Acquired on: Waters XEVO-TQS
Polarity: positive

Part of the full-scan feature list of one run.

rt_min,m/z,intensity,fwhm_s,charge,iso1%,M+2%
7.07,350.888,3.6e6,111,-,-,-
7.07,227.742,3.3e6,66,-,-,-
7.07,445.552,3.1e6,47,-,-,-
7.07,394.540,3.0e6,32,-,-,-
7.07,226.206,2.7e6,66,-,-,-
7.07,315.173,2.6e6,47,-,-,-
7.12,263.201,4.0e6,326,-,-,-
7.12,265.057,3.7e6,92,-,-,-
7.12,260.961,3.6e6,228,-,-,-
7.12,402.988,3.3e6,76,-,-,-
7.12,278.626,3.1e6,101,-,-,-
7.12,246.880,2.5e6,41,-,-,-
7.17,402.860,3.5e6,76,-,-,-
7.17,500.724,3.4e6,73,-,-,-
7.17,360.873,3.2e6,54,-,-,-
7.17,403.116,3.0e6,32,-,-,-
7.17,144.664,2.6e6,25,-,-,-
7.17,350.696,2.5e6,35,-,-,-
7.23,311.909,3.8e6,111,-,-,-
7.23,331.174,2.9e6,19,-,-,-
7.23,290.915,2.8e6,54,-,-,-
7.23,263.265,2.7e6,60,-,-,-
7.23,315.109,2.7e6,44,-,-,-
7.23,288.291,2.5e6,19,-,-,-
7.28,247.072,2.7e6,22,-,-,-
7.28,277.154,2.5e6,19,-,-,-
7.28,350.952,2.3e6,19,-,-,-
7.28,457.265,2.3e6,25,-,-,-
7.33,501.236,3.6e6,114,-,-,-
7.33,422.382,3.6e6,73,-,-,-
7.33,290.851,2.9e6,32,-,-,-
7.33,344.872,2.8e6,22,-,-,-
7.33,227.678,2.6e6,57,-,-,-
7.33,303.204,2.4e6,25,-,-,-
7.39,407.917,4.3e6,73,-,-,-
7.39,231.839,3.8e6,35,-,-,-
7.39,301.796,3.4e6,66,-,-,-
7.39,302.692,3.2e6,41,-,-,-
7.39,302.244,2.7e6,57,-,-,-
7.44,456.689,3.9e6,108,-,-,-
7.44,349.864,3.5e6,73,-,-,-
7.44,472.818,3.5e6,41,-,-,-
7.44,276.706,3.2e6,63,-,-,-
7.44,265.121,3.1e6,25,-,-,-
7.44,386.987,2.8e6,47,-,-,-
7.44,287.523,2.7e6,28,-,-,-
7.44,232.159,2.7e6,32,-,-,-
7.44,501.172,2.4e6,32,-,-,-
7.49,302.628,3.8e6,16,-,-,-
7.49,329.766,3.5e6,101,-,-,-
7.49,304.932,3.3e6,51,-,-,-
7.49,316.005,3.0e6,32,-,-,-
7.49,118.421,2.7e6,19,-,-,-
7.49,290.787,2.4e6,16,-,-,-
7.49,329.574,2.1e6,32,-,-,-
7.54,280.610,4.2e6,193,-,-,-
7.54,303.972,3.7e6,57,-,-,-
7.54,305.124,3.3e6,19,-,-,-
7.54,274.594,3.3e6,28,-,-,-
7.54,408.301,2.5e6,51,-,-,-
7.60,500.788,3.1e6,127,-,-,-
7.60,140.119,3.1e6,32,-,-,-
7.60,304.036,3.0e6,41,-,-,-
7.60,395.372,3.0e6,35,-,-,-
7.60,315.813,2.8e6,44,-,-,-
7.60,386.347,2.7e6,25,-,-,-
7.60,473.010,2.6e6,57,-,-,-
7.60,301.668,2.5e6,51,-,-,-
7.60,311.717,2.4e6,35,-,-,-
7.65,456.561,4.0e6,32,-,-,-
7.65,287.011,3.9e6,177,-,-,-
7.65,302.116,3.3e6,114,-,-,-
7.65,303.076,3.1e6,196,-,-,-
7.65,361.001,2.8e6,73,-,-,-
7.65,301.732,2.6e6,51,-,-,-
7.65,261.281,2.5e6,41,-,-,-
7.70,408.237,3.1e6,152,-,-,-
7.70,345.512,3.0e6,85,-,-,-
7.70,287.587,2.9e6,92,-,-,-
7.70,319.078,2.7e6,44,-,-,-
7.70,227.806,2.7e6,38,-,-,-
7.70,264.993,2.5e6,28,-,-,-
7.70,303.780,2.2e6,16,-,-,-
7.76,766.665,5.0e6,25,-,-,-
7.76,288.547,4.9e6,111,-,-,-
7.76,286.691,3.5e6,111,-,-,-
7.76,276.962,3.3e6,54,-,-,-
7.76,360.745,2.1e6,19,-,-,-
7.81,408.045,3.4e6,111,-,-,-
7.81,120.086,3.3e6,73,-,-,-
7.81,279.202,2.7e6,28,-,-,-
7.81,229.022,2.5e6,28,-,-,-
7.81,431.919,2.5e6,60,-,-,-
7.81,290.723,2.4e6,41,-,-,-
7.81,239.135,2.3e6,19,-,-,-
7.86,350.824,2.4e6,22,-,-,-
7.86,334.311,2.4e6,79,-,-,-
7.86,264.673,2.3e6,28,-,-,-
7.86,333.543,2.0e6,13,-,-,-
7.91,445.680,3.5e6,73,-,-,-
7.91,446.000,3.3e6,133,-,-,-
7.91,228.126,2.9e6,22,-,-,-
7.91,430.510,2.9e6,57,-,-,-
7.91,407.661,2.9e6,54,-,-,-
7.91,500.532,2.9e6,41,-,-,-
7.91,403.116,2.7e6,28,-,-,-
7.91,331.110,2.5e6,44,-,-,-
7.91,360.617,2.4e6,54,-,-,-
7.91,301.796,2.3e6,25,-,-,-
7.97,408.173,3.7e6,215,-,-,-
7.97,345.576,3.3e6,63,-,-,-
7.97,139.927,3.2e6,288,-,-,-
7.97,302.052,3.2e6,76,-,-,-
7.97,501.172,3.1e6,25,-,-,-
7.97,311.781,2.4e6,19,-,-,-
7.97,277.922,2.1e6,22,-,-,-
8.02,334.247,5.0e6,168,-,-,-
8.02,331.751,3.3e6,35,-,-,-
8.02,278.754,3.2e6,127,-,-,-
8.02,261.217,3.1e6,139,-,-,-
8.02,344.808,2.4e6,28,-,-,-
8.07,302.820,3.6e6,117,-,-,-
8.07,360.809,2.6e6,57,-,-,-
8.07,315.173,2.3e6,28,-,-,-
8.12,119.830,3.1e6,38,-,-,-
8.12,346.280,2.6e6,25,-,-,-
8.12,139.671,2.5e6,44,-,-,-
8.12,239.007,2.5e6,25,-,-,-
8.12,311.653,2.4e6,123,-,-,-
8.18,279.074,3.8e6,95,-,-,-
8.18,312.165,3.7e6,85,-,-,-
8.18,238.751,3.5e6,13,-,-,-
8.18,446.128,3.1e6,51,-,-,-
8.18,350.056,2.7e6,44,-,-,-
8.18,429.422,2.6e6,25,-,-,-
8.18,303.844,2.4e6,41,-,-,-
8.18,372.970,2.0e6,19,-,-,-
8.23,262.945,5.8e6,253,-,-,-
8.23,431.086,3.4e6,32,-,-,-
8.23,432.047,3.1e6,13,-,-,-
8.23,303.012,3.1e6,35,-,-,-
8.23,139.735,3.0e6,92,-,-,-
8.23,301.988,2.9e6,32,-,-,-
8.23,349.992,2.8e6,63,-,-,-
8.23,446.192,2.6e6,25,-,-,-
8.23,445.808,2.6e6,82,-,-,-
8.23,278.562,2.5e6,25,-,-,-
8.28,430.831,3.5e6,54,-,-,-
8.28,264.865,3.1e6,32,-,-,-
8.28,226.270,2.8e6,57,-,-,-
8.28,330.214,2.7e6,22,-,-,-
8.28,430.702,2.5e6,19,-,-,-
8.28,316.005,2.2e6,35,-,-,-
8.34,315.877,2.8e6,54,-,-,-
8.34,287.139,2.7e6,66,-,-,-
8.34,301.924,2.5e6,57,-,-,-
8.39,260.705,3.8e6,285,-,-,-
8.39,407.917,3.3e6,221,-,-,-
8.39,500.596,2.8e6,79,-,-,-
8.39,290.851,2.7e6,51,-,-,-
8.39,407.597,2.2e6,19,-,-,-
8.39,330.150,2.0e6,35,-,-,-
8.44,287.075,3.4e6,146,-,-,-
8.44,312.229,2.4e6,19,-,-,-
8.44,287.203,2.0e6,28,-,-,-
8.49,140.119,3.4e6,95,-,-,-
8.49,140.055,3.3e6,73,-,-,-
8.49,331.943,2.9e6,35,-,-,-
8.49,330.854,2.9e6,32,-,-,-
8.49,528.054,2.4e6,44,-,-,-
8.55,261.153,3.9e6,174,-,-,-
8.55,238.879,3.8e6,206,-,-,-
8.55,457.201,3.5e6,44,-,-,-
8.55,264.993,2.6e6,139,-,-,-
8.55,456.625,2.3e6,47,-,-,-
8.60,302.564,2.9e6,19,-,-,-
8.60,225.758,2.3e6,57,-,-,-
8.60,277.922,2.3e6,28,-,-,-
8.65,238.623,3.5e6,123,-,-,-
8.65,139.671,2.6e6,22,-,-,-
8.65,456.561,2.5e6,35,-,-,-
8.65,402.860,2.3e6,44,-,-,-
8.70,263.073,5.0e6,256,-,-,-
8.70,238.943,3.9e6,190,-,-,-
8.70,457.265,3.4e6,51,-,-,-
8.70,336.615,3.1e6,130,-,-,-
8.70,344.744,2.0e6,19,-,-,-
8.76,311.845,3.0e6,225,-,-,-
8.76,232.287,2.7e6,60,-,-,-
8.76,140.183,2.5e6,35,-,-,-
8.76,197.852,2.4e6,70,-,-,-
8.76,465.969,2.3e6,19,-,-,-
8.76,286.883,2.0e6,32,-,-,-
8.81,407.789,3.1e6,133,-,-,-
8.81,139.991,2.9e6,85,-,-,-
8.81,360.937,2.2e6,25,-,-,-
8.81,276.770,2.1e6,54,-,-,-
8.86,430.958,3.9e6,51,-,-,-
8.86,139.799,3.0e6,225,-,-,-
8.86,139.607,2.5e6,22,-,-,-
